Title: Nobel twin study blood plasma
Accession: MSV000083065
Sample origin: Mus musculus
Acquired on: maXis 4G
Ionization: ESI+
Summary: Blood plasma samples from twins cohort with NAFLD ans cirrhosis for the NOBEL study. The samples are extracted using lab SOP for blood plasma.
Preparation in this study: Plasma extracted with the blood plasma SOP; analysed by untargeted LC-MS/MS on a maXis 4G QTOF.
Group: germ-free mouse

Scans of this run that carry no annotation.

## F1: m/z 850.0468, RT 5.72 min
807.999 (100), 850.042 (32), 809.002 (26), 462.268 (9), 810.007 (6), 463.292 (5), 500.216 (5), 543.968 (5), 89.059 (4), 248.919 (4), 499.294 (4), 337.940 (4)

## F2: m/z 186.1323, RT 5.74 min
163.117 (100), 145.106 (60), 181.128 (23), 186.135 (18), 99.063 (12), 164.121 (11), 89.044 (10), 167.144 (10), 75.029 (8), 127.115 (7), 105.934 (7), 127.092 (7), 125.058 (6), 90.043 (6), 117.985 (5), 123.117 (5), 115.947 (5), 116.953 (5)

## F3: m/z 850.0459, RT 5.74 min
807.998 (100), 809.001 (13), 850.048 (12), 554.245 (12), 498.284 (10), 236.962 (10), 675.985 (9), 536.236 (7), 319.936 (7), 655.975 (6), 500.214 (6), 810.004 (6), 299.933 (6), 185.949 (5), 462.267 (5), 245.939 (5), 823.885 (4), 480.282 (4)

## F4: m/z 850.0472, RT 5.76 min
807.997 (100), 850.039 (27), 554.239 (21), 809.013 (15), 536.241 (12), 675.972 (12), 228.910 (10), 518.211 (9), 431.948 (9), 560.260 (9), 516.178 (7), 246.917 (7), 572.276 (7), 164.960 (7), 800.344 (7), 449.957 (6), 829.841 (6), 225.925 (6)

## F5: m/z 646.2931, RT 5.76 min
554.248 (100), 555.247 (32), 536.239 (15), 572.257 (14), 500.209 (13), 556.248 (11), 557.239 (9), 518.224 (8), 534.196 (8), 644.271 (5), 537.234 (5), 553.195 (5), 542.193 (4), 519.221 (4)

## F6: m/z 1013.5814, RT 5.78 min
462.267 (100), 337.253 (35), 463.269 (35), 480.274 (32), 516.297 (24), 498.282 (23), 227.141 (19), 554.243 (16), 319.242 (15), 208.063 (14), 1013.573 (14), 464.267 (14), 338.263 (12), 211.151 (12), 520.280 (11), 499.289 (9), 355.272 (9), 213.164 (8)

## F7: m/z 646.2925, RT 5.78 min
554.244 (100), 536.234 (36), 555.249 (33), 500.213 (21), 542.246 (9), 518.225 (8), 556.236 (7), 644.239 (6), 644.014 (6), 572.260 (5), 555.398 (5), 570.215 (5), 545.257 (4)

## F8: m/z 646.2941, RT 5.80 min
554.246 (100), 555.240 (35), 500.213 (20), 536.233 (16), 518.217 (10), 556.240 (10), 534.214 (8), 572.249 (7), 163.966 (6), 565.491 (5), 221.075 (4), 502.229 (4)

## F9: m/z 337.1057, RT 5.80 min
337.107 (100), 151.037 (17), 209.115 (15), 124.991 (14), 315.088 (14), 183.115 (13), 276.200 (13), 149.020 (13), 294.847 (13), 163.969 (12), 237.889 (12), 317.048 (12), 155.144 (11), 275.122 (11), 94.062 (11), 201.855 (11), 314.096 (10), 166.944 (10)

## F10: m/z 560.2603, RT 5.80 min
560.262 (100), 558.241 (32), 319.241 (20), 126.022 (18), 157.098 (17), 145.103 (16), 199.158 (15), 504.216 (14), 523.220 (14), 554.249 (14), 368.198 (13), 480.276 (13), 391.219 (12), 155.074 (12), 534.198 (12), 185.985 (12), 266.012 (12), 531.517 (12)

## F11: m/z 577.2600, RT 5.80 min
554.246 (100), 536.237 (97), 518.221 (32), 556.243 (29), 537.236 (23), 555.259 (11), 524.159 (10), 519.221 (9), 522.160 (8), 337.262 (7), 539.240 (7), 217.978 (6), 480.280 (6), 525.250 (6), 253.199 (5), 536.366 (5), 462.263 (5), 557.244 (5)

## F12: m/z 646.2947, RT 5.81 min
554.246 (100), 555.251 (25), 518.224 (11), 536.235 (11), 572.255 (9), 644.013 (8), 556.247 (7), 428.159 (6), 500.220 (5), 535.198 (5), 537.237 (5), 562.205 (5), 600.740 (5), 644.267 (4), 646.297 (4)

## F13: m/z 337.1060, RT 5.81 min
337.107 (100), 313.214 (18), 335.221 (17), 115.075 (10), 277.151 (10), 235.063 (10), 263.006 (10), 163.969 (10), 194.103 (10), 161.132 (9), 279.089 (9), 99.044 (9), 309.145 (9), 335.189 (9), 308.104 (8), 297.060 (8), 191.104 (7), 272.892 (7)

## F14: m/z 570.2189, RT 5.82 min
570.217 (100), 516.188 (34), 521.181 (22), 498.176 (20), 522.186 (18), 554.231 (16), 441.138 (16), 565.322 (15), 178.025 (15), 552.214 (14), 459.118 (13), 447.209 (13), 500.231 (12), 526.496 (12), 170.008 (12), 243.087 (12), 371.100 (12), 513.240 (12)

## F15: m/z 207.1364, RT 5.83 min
207.138 (100), 131.001 (29), 165.115 (24), 149.094 (11), 173.141 (11), 195.998 (11), 143.999 (11), 191.068 (11), 167.085 (10), 183.014 (10), 135.093 (10), 185.047 (9), 202.966 (9), 149.009 (8), 189.014 (8), 125.986 (8), 121.960 (7), 148.956 (4)

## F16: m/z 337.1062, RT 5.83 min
337.105 (100), 324.116 (11), 281.064 (10), 319.313 (10), 189.088 (10), 204.185 (10), 278.114 (9), 216.203 (9), 294.074 (9), 305.104 (9), 180.930 (9), 261.005 (9), 294.137 (9), 89.061 (8), 220.115 (8), 165.099 (8), 200.149 (8), 315.149 (8)

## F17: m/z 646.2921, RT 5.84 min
554.247 (100), 536.230 (13), 537.235 (12), 555.245 (11), 572.267 (11), 534.187 (10), 556.249 (10), 500.216 (9), 644.032 (8), 542.478 (6), 492.003 (6), 552.232 (6), 538.218 (6), 471.782 (6), 572.637 (5), 608.208 (5), 136.075 (5), 554.755 (5)

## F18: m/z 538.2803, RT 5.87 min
148.004 (100), 536.229 (93), 538.278 (90), 507.503 (75), 518.226 (62), 484.255 (46), 521.274 (41), 520.266 (38), 510.240 (31), 478.158 (29), 486.263 (25), 489.451 (25), 125.024 (23), 536.320 (23), 519.222 (23), 208.069 (22), 516.166 (21), 189.102 (21)

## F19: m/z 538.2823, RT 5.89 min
538.278 (100), 536.235 (58), 148.005 (51), 502.252 (51), 518.222 (45), 498.497 (35), 413.268 (34), 484.246 (28), 503.257 (19), 395.477 (18), 520.282 (18), 395.261 (17), 508.121 (17), 149.006 (16), 520.234 (16), 507.500 (15), 535.305 (13), 84.045 (13)

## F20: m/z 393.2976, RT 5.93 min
393.299 (100), 255.999 (12), 149.027 (11), 346.911 (11), 227.143 (10), 337.137 (10), 357.124 (10), 113.059 (10), 133.060 (10), 121.030 (9), 291.106 (9), 241.107 (9), 331.154 (9), 379.159 (9), 150.901 (8), 195.102 (8), 252.149 (8), 322.946 (8)

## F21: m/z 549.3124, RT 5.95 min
184.075 (100), 415.331 (87), 526.994 (74), 526.501 (67), 399.328 (48), 241.196 (36), 433.325 (36), 513.283 (30), 397.312 (29), 534.197 (27), 535.339 (27), 518.229 (23), 519.516 (23), 526.898 (23), 470.377 (21), 435.336 (21), 149.020 (20), 200.963 (20)

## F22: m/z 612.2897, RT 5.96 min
607.282 (100), 589.275 (65), 590.268 (46), 571.259 (45), 455.274 (34), 572.278 (30), 573.255 (29), 424.979 (28), 437.272 (26), 545.714 (24), 445.077 (23), 147.085 (23), 154.068 (22), 337.119 (22), 419.271 (22), 471.277 (22), 514.242 (22), 554.241 (21)

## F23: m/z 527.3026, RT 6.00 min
525.217 (100), 447.347 (32), 393.312 (31), 411.322 (27), 429.341 (22), 476.285 (21), 471.186 (20), 524.333 (15), 394.315 (15), 507.307 (15), 525.337 (14), 241.160 (14), 227.176 (13), 448.342 (13), 433.094 (12), 281.227 (12), 339.275 (12), 147.121 (12)

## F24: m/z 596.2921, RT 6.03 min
594.278 (100), 596.289 (76), 576.263 (27), 558.259 (18), 555.229 (17), 578.278 (11), 560.273 (10), 577.274 (9), 573.241 (9), 559.254 (8), 542.263 (7), 540.248 (6), 561.283 (5), 574.234 (5), 579.279 (5), 452.293 (4), 562.261 (4)

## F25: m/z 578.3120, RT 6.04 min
578.311 (100), 542.291 (40), 148.005 (28), 524.287 (21), 544.304 (17), 561.302 (15), 543.299 (15), 560.308 (14), 147.116 (12), 522.329 (11), 525.281 (11), 536.226 (10), 155.087 (9), 503.323 (9), 416.296 (8), 558.244 (8), 545.291 (8), 523.326 (7)

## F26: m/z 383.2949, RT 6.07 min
383.293 (100), 365.283 (68), 169.100 (32), 281.228 (25), 347.272 (21), 195.117 (20), 81.071 (20), 183.118 (20), 211.152 (19), 366.295 (19), 83.085 (19), 171.118 (16), 337.106 (15), 239.176 (15), 181.104 (15), 145.108 (14), 202.126 (14), 319.138 (13)

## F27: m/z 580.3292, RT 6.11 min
148.006 (100), 580.326 (65), 544.305 (55), 418.304 (24), 505.356 (21), 578.312 (19), 560.274 (18), 562.315 (18), 545.321 (17), 526.297 (15), 578.278 (14), 393.318 (13), 411.330 (12), 429.338 (12), 401.282 (11), 527.304 (11), 419.303 (10), 394.317 (10)

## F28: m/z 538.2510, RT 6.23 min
538.250 (100), 502.228 (35), 520.242 (24), 503.230 (11), 521.246 (8), 522.243 (3), 504.231 (3), 365.216 (2), 484.212 (2), 536.225 (2), 448.179 (1)

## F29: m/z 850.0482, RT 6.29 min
807.994 (100), 850.043 (31), 809.013 (27), 520.248 (19), 175.989 (12), 544.263 (12), 676.006 (12), 810.014 (11), 817.370 (11), 538.251 (10), 502.223 (10), 848.363 (8), 503.233 (8), 758.867 (8), 248.918 (8), 655.975 (7), 505.212 (7), 539.756 (7)

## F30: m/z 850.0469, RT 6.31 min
807.996 (100), 809.002 (12), 850.037 (11), 500.209 (7), 299.928 (6), 556.263 (6), 320.920 (5), 544.275 (5), 759.367 (5), 847.751 (5), 227.936 (5), 119.088 (5), 236.968 (5), 237.939 (4), 545.275 (4), 778.167 (4), 743.197 (4), 769.703 (4)
